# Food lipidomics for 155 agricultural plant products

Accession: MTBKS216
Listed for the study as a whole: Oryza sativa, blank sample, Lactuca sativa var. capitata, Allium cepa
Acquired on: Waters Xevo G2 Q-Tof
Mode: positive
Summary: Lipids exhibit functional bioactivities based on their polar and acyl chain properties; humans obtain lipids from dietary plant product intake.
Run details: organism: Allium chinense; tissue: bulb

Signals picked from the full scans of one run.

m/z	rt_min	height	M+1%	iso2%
716.519	7.24	5.0e2	-	-
279.158	7.24	4.8e2	-	-
171.151	7.24	4.7e2	-	-
717.520	7.24	4.4e2	-	-
338.339	7.24	3.5e2	-	-
114.092	7.25	6.3e2	-	-
167.033	7.25	4.6e2	-	-
914.791	7.25	4.3e2	-	-
1470.052	7.25	4.2e2	-	-
156.138	7.25	3.8e2	-	-
984.953	7.25	3.8e2	-	-
872.562	7.25	3.1e2	-	-
102.092	7.25	3.0e2	-	-
190.958	7.26	9.5e2	-	-
427.378	7.26	7.9e2	-	-
128.107	7.26	4.1e2	-	-
698.659	7.26	3.9e2	-	-
129.099	7.27	5.8e2	-	-
169.134	7.27	8.0e2	-	-
1469.019	7.27	5.6e2	-	-
872.585	7.27	5.0e2	-	-
758.562	7.27	4.1e2	-	-
714.482	7.27	3.6e2	-	-
171.145	7.27	6.9e2	-	-
888.760	7.27	3.9e2	-	-
207.157	7.29	5.5e2	-	-
586.548	7.29	4.0e2	-	-
338.340	7.29	3.5e2	-	-
171.157	7.29	2.8e2	-	-
301.215	7.29	5.5e2	-	-
129.104	7.29	5.5e2	-	-
695.467	7.29	4.0e2	-	-
1022.300	7.30	9.4e2	-	-
1469.039	7.30	4.9e2	-	-
199.170	7.30	4.1e2	-	-
784.576	7.30	3.3e2	67	-
151.121	7.30	3.3e2	-	-
1024.302	7.30	6.2e2	53	24
986.279	7.30	5.7e2	-	-
888.772	7.30	4.6e2	-	-
915.774	7.30	4.4e2	-	-
784.559	7.30	3.2e2	70	-
171.153	7.31	4.6e2	-	-
169.137	7.31	4.5e2	-	-
752.666	7.31	3.6e2	-	-
697.463	7.31	3.1e2	-	-
871.590	7.31	4.2e2	-	-
1023.311	7.31	8.1e2	-	-
690.514	7.31	6.1e2	-	-
170.156	7.32	2.9e2	-	-
888.759	7.32	3.7e2	-	-
1025.288	7.32	3.6e2	-	-
871.573	7.33	7.9e2	-	-
784.589	7.33	4.1e2	-	-
1470.038	7.34	5.2e2	-	-
758.572	7.34	4.7e2	-	-
782.568	7.34	7.7e2	27	-
866.706	7.34	5.4e2	-	-
167.037	7.35	3.4e2	-	-
190.958	7.35	6.1e2	-	-
169.133	7.36	8.8e2	-	-
658.613	7.36	3.4e2	-	-
752.661	7.37	2.9e2	-	-
758.552	7.37	3.3e2	-	-
190.961	7.38	8.5e2	-	-
392.284	7.38	5.3e2	-	-
151.127	7.38	3.1e2	-	-
658.601	7.38	2.9e2	-	-
125.108	7.38	5.1e2	-	-
760.582	7.38	3.4e2	-	-
759.592	7.38	3.3e2	-	-
338.333	7.39	4.9e2	-	-
657.594	7.39	3.8e2	-	-
149.931	7.39	8.7e2	-	-
921.318	7.39	8.6e2	-	-
237.179	7.39	4.0e2	-	-
279.160	7.39	3.5e2	-	-
921.340	7.39	6.2e2	-	-
783.573	7.39	4.1e2	-	-
922.313	7.40	8.6e2	54	-
914.767	7.40	6.7e2	-	-
139.126	7.40	5.3e2	-	-
915.784	7.40	3.9e2	-	-
920.317	7.40	9.9e2	-	-
183.147	7.40	3.6e2	-	-
872.571	7.40	3.1e2	-	-
758.567	7.41	4.3e2	-	-
199.184	7.41	3.5e2	-	-
984.945	7.42	3.1e2	-	-
1022.850	7.42	4.0e2	-	-
740.676	7.42	3.9e2	-	-
1008.820	7.43	7.8e2	66	-
906.758	7.43	5.9e2	91	-
715.504	7.43	3.1e2	-	-
114.092	7.43	5.5e2	-	-
948.768	7.43	5.0e2	-	-
1022.831	7.44	6.4e2	-	-
962.787	7.44	6.3e2	-	-
716.527	7.44	4.0e2	-	-
128.106	7.45	6.8e2	-	-
